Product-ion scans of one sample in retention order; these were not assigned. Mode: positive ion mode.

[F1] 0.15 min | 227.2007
227.1989, int 999
209.1641, int 135
100.1115, int 121
185.0952, int 22
162.8756, int 14
198.8147, int 14
199.1114, int 14
125.8719, int 13
142.9691, int 13
107.0964, int 12

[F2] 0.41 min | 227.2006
227.1995, int 999
209.1643, int 137
100.1116, int 122
167.0695, int 19
171.1170, int 17
199.1100, int 17
185.0264, int 17
59.9790, int 17
181.2328, int 17
218.0894, int 16

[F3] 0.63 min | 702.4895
292.7836, int 999
294.7807, int 714
80.9473, int 510
256.8198, int 358
350.7421, int 325
352.7390, int 313
290.7868, int 287
198.8615, int 193
254.8220, int 182
82.9443, int 162

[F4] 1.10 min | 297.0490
217.0912, int 999
297.0482, int 686
235.1021, int 149
191.0761, int 43

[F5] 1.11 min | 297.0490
217.0911, int 999
297.0481, int 709
235.1020, int 151
191.0760, int 44

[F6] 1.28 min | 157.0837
157.0832, int 999
129.0691, int 18
142.0777, int 17
139.0390, int 10
139.0760, int 9
97.0647, int 9
134.0354, int 9
152.0466, int 9
126.9559, int 8
97.0285, int 8

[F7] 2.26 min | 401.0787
401.0775, int 999
321.1209, int 945
322.1242, int 99
277.0948, int 69
233.0689, int 21

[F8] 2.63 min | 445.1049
445.1036, int 999
365.1470, int 665
366.1504, int 78
321.1210, int 35
277.0950, int 21

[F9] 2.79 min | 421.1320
421.1292, int 999
363.1249, int 114
403.1495, int 18
364.1286, int 8
403.0974, int 6
357.1421, int 5

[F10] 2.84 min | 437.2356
437.2380, int 999
419.1387, int 71
223.0707, int 70
393.1619, int 57
361.1382, int 52
405.1264, int 32
401.1284, int 28
373.1367, int 24
391.1517, int 23
377.1308, int 21

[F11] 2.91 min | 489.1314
489.1298, int 999
409.1733, int 360
410.1767, int 60
365.1471, int 26
277.0950, int 19
321.1209, int 13
233.0689, int 9
251.0796, int 7

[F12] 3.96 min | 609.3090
609.3071, int 999

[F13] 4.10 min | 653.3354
653.3333, int 999

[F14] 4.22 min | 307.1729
185.1359, int 999
307.1724, int 719
186.1392, int 83

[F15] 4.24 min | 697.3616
697.3591, int 999

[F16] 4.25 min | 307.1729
185.1359, int 999
307.1725, int 902
198.0311, int 100
164.0702, int 96
186.1393, int 54
182.0807, int 33
138.0910, int 28

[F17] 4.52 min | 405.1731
405.1719, int 999
405.2420, int 111

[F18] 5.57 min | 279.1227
261.1113, int 999
233.1164, int 678
215.1060, int 527
243.1010, int 448
141.0542, int 289
191.1061, int 247
193.0490, int 166
221.1148, int 119
149.0592, int 116
219.1003, int 116

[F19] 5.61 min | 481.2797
303.1577, int 999
315.2292, int 974
463.2003, int 957
339.2298, int 792
369.2043, int 666
367.2246, int 651
375.2503, int 647
309.1834, int 553
345.2057, int 548
123.0797, int 535

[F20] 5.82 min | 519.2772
519.2759, int 999

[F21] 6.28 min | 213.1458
213.1453, int 999
185.0955, int 58
156.1457, int 55
157.1000, int 37
185.1317, int 30
171.1155, int 29

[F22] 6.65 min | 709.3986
709.4002, int 999
156.1017, int 140
274.0904, int 88
75.8892, int 76
457.3181, int 72
149.9935, int 71
312.0611, int 66
354.4069, int 65
176.9529, int 65
147.0796, int 63

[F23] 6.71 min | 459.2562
459.2545, int 999
387.2339, int 385
388.2372, int 52
160.0963, int 8

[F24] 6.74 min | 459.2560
459.2547, int 999
387.2340, int 258
388.2374, int 47

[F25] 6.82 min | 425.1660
207.0911, int 999
235.0972, int 178
192.0803, int 172
208.0944, int 109
173.0649, int 107
379.1491, int 76
341.1751, int 48
258.1018, int 41
209.0979, int 32
180.0802, int 24

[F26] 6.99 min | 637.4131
637.4132, int 999
512.2699, int 6

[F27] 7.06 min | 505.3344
505.3394, int 999
349.1820, int 104
350.1863, int 13

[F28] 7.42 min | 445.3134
445.3111, int 999
338.2576, int 21
427.2935, int 15
133.1006, int 14
109.1006, int 13
159.1169, int 11
320.2424, int 11
119.0844, int 10
284.2223, int 10
90.0545, int 10

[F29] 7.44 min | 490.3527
490.3466, int 999
430.3302, int 599
273.2205, int 146
383.2935, int 136
412.3194, int 133
472.3416, int 103
255.2098, int 59
401.3033, int 13
165.0910, int 12

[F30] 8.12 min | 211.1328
211.1321, int 999
183.1168, int 6

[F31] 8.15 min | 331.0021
98.9838, int 999
176.9888, int 157
313.1780, int 111
256.2136, int 103
257.2170, int 89
116.9945, int 89
174.9916, int 86
285.1843, int 62
313.2143, int 43
212.1946, int 39

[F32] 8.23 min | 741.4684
741.4688, int 999
214.2523, int 201
681.4379, int 119
184.0733, int 59
215.2564, int 56
705.0566, int 37
231.8670, int 35
663.4210, int 34
155.9160, int 33
445.9888, int 32

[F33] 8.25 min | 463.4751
214.2529, int 999
311.9045, int 94
259.1293, int 91
139.8669, int 88
91.0480, int 86
422.4337, int 85
97.0788, int 82
445.2879, int 79
175.1873, int 76
51.9733, int 75

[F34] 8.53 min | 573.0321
169.0257, int 999
124.9995, int 819
267.0025, int 319
343.0103, int 168
245.0333, int 146
345.0077, int 68
201.0072, int 59
143.0101, int 48
98.9836, int 38
247.0311, int 35

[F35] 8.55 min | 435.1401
412.1233, int 999
430.1344, int 770
407.1181, int 567
389.1072, int 192
435.1396, int 183
394.1124, int 137
243.0472, int 74
257.0628, int 68
417.2792, int 56
369.0834, int 55

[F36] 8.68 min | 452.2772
452.2713, int 999
144.9040, int 95
169.9135, int 84

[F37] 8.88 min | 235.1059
235.1055, int 999
151.0385, int 540
111.0532, int 227
152.0418, int 30

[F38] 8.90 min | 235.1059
235.1055, int 999
151.0385, int 460
111.0532, int 178

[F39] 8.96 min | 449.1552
426.1383, int 999
421.1332, int 852
444.1494, int 819
403.1224, int 235
289.2149, int 170
449.1534, int 151
408.1271, int 134
271.0774, int 108
271.2045, int 95
243.0470, int 93

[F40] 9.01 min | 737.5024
737.4998, int 999
730.9670, int 5

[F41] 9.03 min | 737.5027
737.4995, int 999

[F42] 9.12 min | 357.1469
357.1463, int 999
296.2941, int 142
339.2331, int 17
339.1955, int 11
247.1685, int 7
109.1009, int 7
261.1834, int 6
135.1162, int 6
175.1484, int 5
311.2001, int 5

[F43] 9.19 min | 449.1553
421.1332, int 999
426.1387, int 320
403.1225, int 297
444.1499, int 214
383.0966, int 137
449.1546, int 53
408.1291, int 41
367.0994, int 32
445.1685, int 29
401.1075, int 23

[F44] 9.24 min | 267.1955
267.1926, int 999
249.1818, int 41
239.1423, int 40
225.1268, int 38
249.1646, int 36
211.1467, int 36
249.1297, int 32
225.1640, int 32
109.1006, int 31
239.1776, int 30

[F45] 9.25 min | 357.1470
357.1466, int 999
338.3404, int 30
339.2319, int 25
339.1940, int 22

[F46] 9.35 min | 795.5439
795.5406, int 999
104.1061, int 7

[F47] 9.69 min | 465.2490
385.2787, int 999
465.2427, int 361
359.2649, int 149
460.1651, int 100
109.1005, int 77
260.1055, int 47
89.0590, int 47
442.1519, int 46
323.1809, int 44
437.1466, int 40

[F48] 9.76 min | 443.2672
310.3098, int 999
275.1098, int 704
89.0611, int 70
125.0014, int 69
169.0255, int 67
133.0876, int 53
173.1290, int 43
425.3013, int 42
195.1226, int 42
177.1121, int 34

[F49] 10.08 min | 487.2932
429.3171, int 999
124.9990, int 347

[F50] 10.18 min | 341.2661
341.2654, int 999
340.3932, int 189
341.3949, int 64

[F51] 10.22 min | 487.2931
487.3602, int 999
487.2305, int 112

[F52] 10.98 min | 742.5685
491.2595, int 999
489.2446, int 505
493.2762, int 340
492.2614, int 149
307.2254, int 142
121.0995, int 96
125.8762, int 78
586.4403, int 73
424.9492, int 68
127.0392, int 65

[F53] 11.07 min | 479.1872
474.1806, int 999
260.1064, int 599
274.1220, int 552
451.1646, int 549
456.1700, int 316
261.1141, int 302
316.1688, int 270
246.0909, int 260
479.1872, int 246
275.1295, int 213

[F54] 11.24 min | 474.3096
362.1944, int 999
361.1911, int 358
306.1309, int 162
418.2573, int 111
170.9747, int 72
121.1009, int 71
146.8171, int 71
438.3366, int 68
60.8936, int 65
252.1245, int 65

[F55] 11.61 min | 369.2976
369.2966, int 999
324.3258, int 8

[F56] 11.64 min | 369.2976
369.2965, int 999
324.3255, int 9

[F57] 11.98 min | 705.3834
399.3068, int 999
355.2807, int 625
279.0594, int 496
435.2454, int 336
523.2994, int 316
453.2163, int 239
385.1797, int 236
579.3517, int 220
323.0838, int 211
585.4254, int 209

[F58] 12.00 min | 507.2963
427.3382, int 999
143.0104, int 179
104.1210, int 76
135.0410, int 71
324.0910, int 68
415.7324, int 65
122.8301, int 63
144.8574, int 63
435.8599, int 62
119.8884, int 61

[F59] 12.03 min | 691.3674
691.3581, int 999
571.4181, int 32
283.2620, int 9
99.9040, int 9
407.2272, int 8
353.9480, int 8
368.9766, int 8
525.6076, int 8
445.1263, int 8
212.1197, int 8

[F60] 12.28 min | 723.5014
723.4922, int 999
469.2752, int 753
495.2890, int 500
311.2545, int 103
212.7707, int 86
447.2934, int 82
508.3610, int 82
539.8513, int 66
232.7846, int 64
520.0024, int 63

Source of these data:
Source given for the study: environmental samples
Mass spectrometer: LTQ Orbitrap Elite
Sample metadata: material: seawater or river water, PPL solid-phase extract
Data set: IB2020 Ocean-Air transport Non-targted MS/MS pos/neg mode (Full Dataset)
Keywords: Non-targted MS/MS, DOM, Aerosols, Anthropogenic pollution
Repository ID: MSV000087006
